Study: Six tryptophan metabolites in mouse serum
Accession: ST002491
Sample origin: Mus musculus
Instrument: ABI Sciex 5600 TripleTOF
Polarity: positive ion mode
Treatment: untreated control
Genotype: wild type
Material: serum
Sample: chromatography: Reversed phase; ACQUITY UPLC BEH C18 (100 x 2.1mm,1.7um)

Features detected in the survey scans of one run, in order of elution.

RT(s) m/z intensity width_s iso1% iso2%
10 214.1136 7.7e1 21 - -
12 352.2389 1.8e2 10 - -
12 281.8427 1.6e2 21 - -
12 245.0787 1.2e2 12 - -
12 330.8421 8.9e1 21 - -
17 223.0608 9.0e1 24 - -
19 209.9423 6.2e1 21 - -
22 205.0861 8.5e1 21 - -
22 225.9131 8.3e1 12 - -
22 219.1735 7.1e1 14 - -
22 164.9199 6.7e1 29 - -
24 253.8364 3.9e2 10 - -
24 355.0719 3.6e2 10 - -
24 275.1610 1.5e2 21 - -
24 203.9217 1.5e2 19 - -
24 255.8335 1.4e2 14 - -
24 301.8525 1.2e2 14 - -
24 299.1833 1.2e2 31 - -
24 287.1481 1.2e2 38 - -
24 163.9403 7.6e1 36 - -
24 388.2379 7.2e1 14 - -
26 374.0989 1.0e2 19 - -
26 372.2092 4.9e1 14 - -
31 396.2625 8.1e1 26 - -
31 311.8796 5.5e1 17 - -
33 398.7638 1.2e2 36 - -
33 265.8611 1.1e2 21 - -
33 237.8660 9.7e1 24 - -
33 81.0697 5.2e1 36 - -
36 333.8135 2.0e2 12 - -
36 315.1441 1.9e2 19 - -
36 245.0995 1.6e2 21 - -
36 185.1156 1.2e2 24 - -
36 358.1997 8.9e1 24 - -
36 291.8604 8.0e1 12 - -
38 453.7828 1.3e2 21 - -
38 234.9443 1.3e2 19 - -
38 230.8899 1.2e2 33 - -
38 193.1208 1.1e2 38 - -
38 136.9265 1.0e2 31 - -
